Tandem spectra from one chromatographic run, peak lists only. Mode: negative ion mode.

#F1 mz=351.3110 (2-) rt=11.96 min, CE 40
{"mz": [78.959,156.946,174.957],
 "intensity": [15,67,100]}

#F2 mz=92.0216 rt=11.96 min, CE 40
{"mz": [74.991,75.990,75.994,80.015],
 "intensity": [27,100,23,7]}

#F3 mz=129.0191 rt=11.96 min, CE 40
{"mz": [69.701,73.743,103.502],
 "intensity": [89,100,80]}

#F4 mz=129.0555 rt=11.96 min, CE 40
{"mz": [52.392,56.138,63.038,73.518],
 "intensity": [98,96,97,100]}

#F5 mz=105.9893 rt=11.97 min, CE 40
{"mz": [59.996,78.959,105.989],
 "intensity": [100,15,12]}

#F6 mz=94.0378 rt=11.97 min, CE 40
{"mz": [53.043,66.035,66.043,76.970,94.038],
 "intensity": [2,6,2,9,100]}

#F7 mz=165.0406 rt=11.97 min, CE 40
{"mz": [74.991,91.022,121.029,147.893,149.009,150.032,165.041],
 "intensity": [8,5,19,8,100,4,22]}

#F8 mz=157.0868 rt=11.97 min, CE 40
{"mz": [78.959],
 "intensity": [100]}

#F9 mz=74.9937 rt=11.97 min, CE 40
{"mz": [59.967,73.030,74.991,74.994],
 "intensity": [100,5,73,36]}

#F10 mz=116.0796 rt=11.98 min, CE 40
{"mz": [75.009,99.926,111.037],
 "intensity": [12,100,12]}

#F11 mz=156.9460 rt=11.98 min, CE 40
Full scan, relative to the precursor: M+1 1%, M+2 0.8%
{"mz": [78.959,156.946],
 "intensity": [100,79]}

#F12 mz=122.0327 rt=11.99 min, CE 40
{"mz": [53.395,53.892,54.800,55.572,94.030,94.528],
 "intensity": [36,40,44,39,100,39]}

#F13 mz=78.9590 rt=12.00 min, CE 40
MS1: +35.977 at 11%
{"mz": [78.919,78.959],
 "intensity": [2,100]}

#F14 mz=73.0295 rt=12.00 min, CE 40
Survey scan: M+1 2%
{"mz": [62.550,73.029],
 "intensity": [1,100]}

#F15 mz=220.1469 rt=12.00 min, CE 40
{"mz": [55.036,55.044,148.053,204.115,205.123,220.148],
 "intensity": [1,1,6,1,28,100]}

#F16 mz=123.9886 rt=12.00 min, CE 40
{"mz": [57.140,68.293,75.723,78.959,102.396],
 "intensity": [86,85,92,100,83]}

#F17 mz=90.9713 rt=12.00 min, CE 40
{"mz": [59.967,74.991],
 "intensity": [7,100]}

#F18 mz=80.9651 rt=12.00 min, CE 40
{"mz": [51.056,62.964,78.959,80.965],
 "intensity": [5,5,52,100]}

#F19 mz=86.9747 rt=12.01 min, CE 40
{"mz": [78.959],
 "intensity": [100]}

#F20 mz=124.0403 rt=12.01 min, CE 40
{"mz": [78.959,94.030,111.627,124.040],
 "intensity": [72,39,36,100]}

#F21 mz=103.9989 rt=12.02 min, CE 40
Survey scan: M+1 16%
{"mz": [67.559,76.786],
 "intensity": [100,88]}

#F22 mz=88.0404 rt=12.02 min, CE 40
{"mz": [57.042,78.959,80.963,88.040],
 "intensity": [23,76,77,100]}

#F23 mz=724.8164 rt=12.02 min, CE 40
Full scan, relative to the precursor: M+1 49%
{"mz": [78.959,156.946,174.956,258.882,276.893,304.261,336.869,354.880,372.892,548.863],
 "intensity": [12,71,90,14,18,10,36,18,100,16]}

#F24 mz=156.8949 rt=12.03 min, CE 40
{"mz": [78.959],
 "intensity": [100]}

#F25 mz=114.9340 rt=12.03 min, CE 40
{"mz": [71.050,97.931,114.934],
 "intensity": [8,24,100]}

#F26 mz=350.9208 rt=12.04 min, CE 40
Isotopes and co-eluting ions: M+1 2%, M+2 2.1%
{"mz": [78.959,156.946,174.957],
 "intensity": [23,87,100]}

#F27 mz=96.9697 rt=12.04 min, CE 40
{"mz": [78.959,78.967,96.969],
 "intensity": [100,19,14]}

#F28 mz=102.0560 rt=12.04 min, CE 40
{"mz": [73.029,102.056],
 "intensity": [100,55]}

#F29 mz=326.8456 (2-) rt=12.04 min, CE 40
{"mz": [78.959,170.956,287.849,296.862,298.838,308.855,317.840,318.339,326.846,356.832],
 "intensity": [51,14,31,19,15,16,99,23,100,22]}

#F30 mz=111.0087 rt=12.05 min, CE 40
{"mz": [52.019,111.008],
 "intensity": [98,100]}

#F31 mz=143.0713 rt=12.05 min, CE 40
{"mz": [88.179,102.483,104.577],
 "intensity": [92,100,81]}

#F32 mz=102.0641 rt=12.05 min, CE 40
{"mz": [50.454,73.030,94.806,102.064],
 "intensity": [47,80,53,100]}

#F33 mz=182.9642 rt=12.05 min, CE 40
{"mz": [90.923,108.076,123.008,153.007],
 "intensity": [89,45,100,88]}

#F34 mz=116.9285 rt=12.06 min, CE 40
{"mz": [100.926],
 "intensity": [100]}

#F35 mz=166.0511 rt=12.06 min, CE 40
{"mz": [68.996,79.957,80.965,136.053,150.010,166.054],
 "intensity": [4,55,4,5,4,100]}

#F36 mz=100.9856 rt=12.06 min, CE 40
{"mz": [72.795,81.626,98.025],
 "intensity": [97,88,100]}

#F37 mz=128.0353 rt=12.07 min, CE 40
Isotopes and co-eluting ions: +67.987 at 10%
{"mz": [62.248,74.530,128.036],
 "intensity": [26,25,100]}

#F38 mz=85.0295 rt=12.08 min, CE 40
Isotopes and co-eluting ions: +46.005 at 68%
{"mz": [69.498,85.029],
 "intensity": [19,100]}

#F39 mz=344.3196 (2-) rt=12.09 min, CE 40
{"mz": [67.026,78.959,175.539,296.859,298.839,335.316,335.813,344.319,389.802,460.296],
 "intensity": [12,22,12,18,65,100,13,41,13,13]}

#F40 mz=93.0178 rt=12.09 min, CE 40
{"mz": [65.040,73.012,74.991,76.988],
 "intensity": [100,41,82,64]}

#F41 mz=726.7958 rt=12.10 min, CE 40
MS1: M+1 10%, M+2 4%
{"mz": [78.959,156.946,276.890,278.869,338.859,356.856,374.867,550.830],
 "intensity": [6,12,13,24,7,46,100,20]}

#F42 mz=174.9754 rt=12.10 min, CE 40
{"mz": [78.959,156.946],
 "intensity": [43,100]}

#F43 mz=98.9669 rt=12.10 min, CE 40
{"mz": [63.874],
 "intensity": [100]}

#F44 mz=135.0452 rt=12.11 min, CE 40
{"mz": [93.034,135.045],
 "intensity": [29,100]}

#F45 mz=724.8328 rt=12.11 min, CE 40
{"mz": [78.959,156.946,174.957,258.883,276.895,336.869,350.920,354.880,372.892,548.856],
 "intensity": [9,50,74,16,12,37,9,18,100,15]}

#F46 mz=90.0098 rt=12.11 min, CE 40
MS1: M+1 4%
{"mz": [90.010],
 "intensity": [100]}

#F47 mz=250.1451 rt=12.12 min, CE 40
{"mz": [78.959,94.038,178.051,216.851,218.119,231.874,232.873,234.113,244.856,250.145],
 "intensity": [19,3,9,9,3,17,4,3,3,100]}

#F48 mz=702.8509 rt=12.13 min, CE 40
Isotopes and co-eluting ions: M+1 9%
{"mz": [78.959,81.908,126.884,156.946,174.957,233.185,350.920,399.034,417.752],
 "intensity": [7,6,5,49,100,5,48,7,6]}

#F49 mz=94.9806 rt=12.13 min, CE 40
{"mz": [55.535,77.970,78.959],
 "intensity": [4,100,4]}

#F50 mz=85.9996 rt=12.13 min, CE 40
{"mz": [63.035,66.901,79.926,82.002,86.000],
 "intensity": [7,7,7,8,100]}

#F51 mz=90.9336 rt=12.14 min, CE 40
{"mz": [59.967,74.991,90.934],
 "intensity": [7,100,7]}

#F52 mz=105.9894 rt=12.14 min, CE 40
{"mz": [59.996,78.959,105.990],
 "intensity": [100,15,11]}

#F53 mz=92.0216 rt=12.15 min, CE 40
{"mz": [72.018,72.064,74.991,75.990,92.021],
 "intensity": [7,7,27,100,8]}

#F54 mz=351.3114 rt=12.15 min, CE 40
{"mz": [78.959,156.946,174.957],
 "intensity": [20,78,100]}

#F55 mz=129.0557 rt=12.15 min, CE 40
{"mz": [64.576,80.119,110.860],
 "intensity": [100,100,89]}

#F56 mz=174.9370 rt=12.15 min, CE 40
{"mz": [78.959,156.946],
 "intensity": [41,100]}

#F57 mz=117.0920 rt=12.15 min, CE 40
{"mz": [99.926],
 "intensity": [100]}

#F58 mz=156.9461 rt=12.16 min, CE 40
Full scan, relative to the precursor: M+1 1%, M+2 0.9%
{"mz": [78.959,156.946],
 "intensity": [100,81]}

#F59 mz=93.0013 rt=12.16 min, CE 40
{"mz": [65.040,73.012,74.991,76.988,93.001],
 "intensity": [100,36,88,61,30]}

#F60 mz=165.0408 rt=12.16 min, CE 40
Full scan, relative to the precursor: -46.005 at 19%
{"mz": [74.991,91.022,93.001,121.030,147.893,149.010,165.041],
 "intensity": [11,4,3,20,4,100,22]}

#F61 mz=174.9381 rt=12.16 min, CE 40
{"mz": [78.959,156.946],
 "intensity": [44,100]}

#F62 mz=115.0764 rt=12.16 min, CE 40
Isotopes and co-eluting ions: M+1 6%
{"mz": [60.355,69.537,70.386,76.156,77.281,99.926,104.850],
 "intensity": [11,10,11,12,13,100,16]}

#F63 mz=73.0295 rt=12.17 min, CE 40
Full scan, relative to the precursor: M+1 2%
{"mz": [54.614,73.029],
 "intensity": [1,100]}

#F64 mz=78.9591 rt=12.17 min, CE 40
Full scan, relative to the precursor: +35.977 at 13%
{"mz": [78.919,78.959],
 "intensity": [1,100]}

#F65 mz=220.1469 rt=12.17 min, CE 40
{"mz": [55.036,55.044,55.047,148.053,205.124,205.146,220.148],
 "intensity": [1,1,1,6,31,2,100]}

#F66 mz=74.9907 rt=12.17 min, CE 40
{"mz": [59.408,59.738,59.967,71.690,73.029,74.990,74.994],
 "intensity": [3,3,100,3,6,84,37]}

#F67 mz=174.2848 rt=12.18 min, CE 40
{"mz": [78.959,156.946],
 "intensity": [42,100]}

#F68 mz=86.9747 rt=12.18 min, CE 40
{"mz": [78.959],
 "intensity": [100]}

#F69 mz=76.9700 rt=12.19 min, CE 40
{"mz": [59.967,59.985,61.964,76.970],
 "intensity": [2,2,1,100]}

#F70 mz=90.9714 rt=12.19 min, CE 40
{"mz": [59.967,74.991],
 "intensity": [6,100]}

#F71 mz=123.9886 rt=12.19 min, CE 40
{"mz": [76.021,78.959,96.045,118.120],
 "intensity": [41,100,41,49]}

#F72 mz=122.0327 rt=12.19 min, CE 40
{"mz": [94.030,96.911,122.033],
 "intensity": [100,60,73]}

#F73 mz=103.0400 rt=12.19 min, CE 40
{"mz": [56.051,63.039,76.325],
 "intensity": [100,82,89]}

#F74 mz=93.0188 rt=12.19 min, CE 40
{"mz": [65.040,73.011,74.991,76.988],
 "intensity": [100,34,90,59]}

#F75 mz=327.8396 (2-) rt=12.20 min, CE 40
{"mz": [60.257,78.959,288.847,289.346,316.822,318.340,318.836,327.840,338.857,627.983],
 "intensity": [6,24,74,13,8,9,12,100,9,7]}

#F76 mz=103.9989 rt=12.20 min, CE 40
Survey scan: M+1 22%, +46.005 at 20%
{"mz": [56.397,59.575,60.009,63.886,69.212,69.726,76.214,76.876,81.639],
 "intensity": [93,90,100,78,83,73,90,85,80]}

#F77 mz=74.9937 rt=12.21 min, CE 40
{"mz": [59.967,73.029,74.990,74.994],
 "intensity": [100,7,87,44]}

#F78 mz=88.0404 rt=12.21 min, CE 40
{"mz": [78.959,80.963,88.040],
 "intensity": [76,62,100]}

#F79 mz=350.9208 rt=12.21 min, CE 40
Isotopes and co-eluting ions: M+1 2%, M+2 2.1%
{"mz": [78.959,156.946,174.957],
 "intensity": [19,75,100]}

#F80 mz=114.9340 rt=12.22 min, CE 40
{"mz": [64.084,97.931,114.934],
 "intensity": [8,35,100]}

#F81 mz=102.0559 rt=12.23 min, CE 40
{"mz": [53.040,72.975,102.056],
 "intensity": [59,63,100]}

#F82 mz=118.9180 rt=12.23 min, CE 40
{"mz": [52.974,101.924,102.923,118.919],
 "intensity": [5,16,10,100]}

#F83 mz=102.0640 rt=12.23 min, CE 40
{"mz": [63.064,73.011,77.943,102.064],
 "intensity": [60,60,49,100]}

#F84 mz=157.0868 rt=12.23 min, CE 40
{"mz": [78.959],
 "intensity": [100]}

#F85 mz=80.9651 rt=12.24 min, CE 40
{"mz": [78.959,80.965],
 "intensity": [55,100]}

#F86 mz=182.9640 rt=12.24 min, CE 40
{"mz": [64.085,90.128,90.924,98.069,112.961,123.008,153.007],
 "intensity": [32,34,97,44,55,91,100]}

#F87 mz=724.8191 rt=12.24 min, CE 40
{"mz": [156.946,166.931,174.957,258.883,276.893,336.870,350.924,354.879,372.892,548.858],
 "intensity": [64,8,100,13,13,32,10,20,78,13]}

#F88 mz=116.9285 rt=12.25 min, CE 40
{"mz": [78.964,96.830,100.926,105.502],
 "intensity": [5,6,100,6]}

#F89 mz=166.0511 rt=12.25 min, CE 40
{"mz": [68.996,79.957,80.965,136.053,150.010,166.054],
 "intensity": [2,55,3,5,5,100]}

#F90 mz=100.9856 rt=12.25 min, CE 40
{"mz": [55.270,60.173,70.847],
 "intensity": [100,76,92]}

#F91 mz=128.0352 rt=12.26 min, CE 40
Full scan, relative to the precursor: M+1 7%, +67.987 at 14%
{"mz": [50.169,52.255,60.162,63.322,65.736,85.796,121.209,128.036],
 "intensity": [45,56,44,41,41,42,45,100]}

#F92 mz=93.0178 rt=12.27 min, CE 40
{"mz": [65.040,73.011,74.991,76.988],
 "intensity": [100,30,84,59]}

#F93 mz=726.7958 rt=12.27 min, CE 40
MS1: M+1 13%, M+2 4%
{"mz": [78.959,156.947,174.956,276.890,278.869,356.856,374.867,550.832],
 "intensity": [7,6,3,11,24,44,100,20]}

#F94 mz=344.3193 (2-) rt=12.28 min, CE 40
{"mz": [53.025,78.959,94.129,98.977,158.420,260.097,296.861,298.840,335.314,344.321],
 "intensity": [11,18,11,11,11,13,11,33,100,42]}

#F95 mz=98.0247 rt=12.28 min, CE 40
{"mz": [61.282,98.025],
 "intensity": [8,100]}

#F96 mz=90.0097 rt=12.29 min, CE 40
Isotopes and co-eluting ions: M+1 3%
{"mz": [77.909,90.010],
 "intensity": [1,100]}

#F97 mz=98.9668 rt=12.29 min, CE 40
{"mz": [62.209],
 "intensity": [100]}

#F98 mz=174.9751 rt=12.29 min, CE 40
{"mz": [78.959,156.946],
 "intensity": [41,100]}

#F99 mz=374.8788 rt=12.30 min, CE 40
{"mz": [78.959,138.935,156.946,229.964,246.819,260.879,276.889,278.868,338.859,356.857],
 "intensity": [35,4,29,4,12,6,34,69,54,100]}

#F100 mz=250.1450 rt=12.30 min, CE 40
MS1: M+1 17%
{"mz": [55.053,56.065,66.948,78.959,178.051,216.850,218.118,231.874,232.873,250.145],
 "intensity": [2,2,2,15,8,9,4,17,4,100]}

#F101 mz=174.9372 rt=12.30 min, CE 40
{"mz": [78.959,156.946],
 "intensity": [44,100]}

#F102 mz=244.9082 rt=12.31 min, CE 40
{"mz": [111.140,125.508,131.385,180.990,244.908],
 "intensity": [5,4,5,29,100]}

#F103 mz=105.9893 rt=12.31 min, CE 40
{"mz": [59.996,78.959,105.989],
 "intensity": [100,18,12]}

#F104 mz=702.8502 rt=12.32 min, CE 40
{"mz": [74.884,78.959,121.909,156.946,174.957,350.921,546.127,547.337,571.228,604.952],
 "intensity": [7,10,6,71,100,47,7,6,7,7]}

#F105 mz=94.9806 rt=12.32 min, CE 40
{"mz": [56.577,77.970,78.959,83.521],
 "intensity": [4,100,6,4]}

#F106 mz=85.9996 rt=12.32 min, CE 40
{"mz": [72.782,75.369,86.000],
 "intensity": [7,7,100]}

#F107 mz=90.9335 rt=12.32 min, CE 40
{"mz": [59.967,74.991,90.934],
 "intensity": [6,100,8]}

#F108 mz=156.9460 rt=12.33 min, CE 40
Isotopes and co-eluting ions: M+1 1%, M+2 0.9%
{"mz": [78.959,156.946],
 "intensity": [100,79]}

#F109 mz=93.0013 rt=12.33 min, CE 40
{"mz": [65.040,73.011,74.991,76.988,93.001],
 "intensity": [100,28,78,27,16]}

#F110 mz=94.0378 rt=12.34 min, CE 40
{"mz": [66.035,66.043,76.970,94.038],
 "intensity": [8,3,13,100]}

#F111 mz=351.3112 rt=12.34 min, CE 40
{"mz": [78.959,156.946,174.957],
 "intensity": [24,79,100]}

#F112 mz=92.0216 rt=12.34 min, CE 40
{"mz": [60.967,63.990,74.991,75.990,92.021],
 "intensity": [7,5,24,100,8]}

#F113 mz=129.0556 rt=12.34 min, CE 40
{"mz": [57.892,64.731,72.132],
 "intensity": [85,99,100]}

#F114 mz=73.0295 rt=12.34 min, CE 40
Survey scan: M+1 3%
{"mz": [52.699,73.029],
 "intensity": [1,100]}

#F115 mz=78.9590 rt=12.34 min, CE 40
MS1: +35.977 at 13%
{"mz": [78.919,78.959],
 "intensity": [1,100]}

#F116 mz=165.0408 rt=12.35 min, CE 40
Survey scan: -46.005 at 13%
{"mz": [74.991,91.022,121.029,149.009,165.041],
 "intensity": [7,4,16,100,18]}

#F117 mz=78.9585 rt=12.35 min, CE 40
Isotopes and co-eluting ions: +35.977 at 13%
{"mz": [78.919,78.959],
 "intensity": [2,100]}

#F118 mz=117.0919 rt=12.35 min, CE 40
{"mz": [99.926],
 "intensity": [100]}

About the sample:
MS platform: Thermo Q Exactive HF-X Orbitrap
Sample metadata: run type: pooled QC; method: negative ion data-dependent MS/MS; material: Blood (serum); chromatography: HILIC; SeQuant ZIC- pHILIC (150 x 2.1mm,5um)
Dataset: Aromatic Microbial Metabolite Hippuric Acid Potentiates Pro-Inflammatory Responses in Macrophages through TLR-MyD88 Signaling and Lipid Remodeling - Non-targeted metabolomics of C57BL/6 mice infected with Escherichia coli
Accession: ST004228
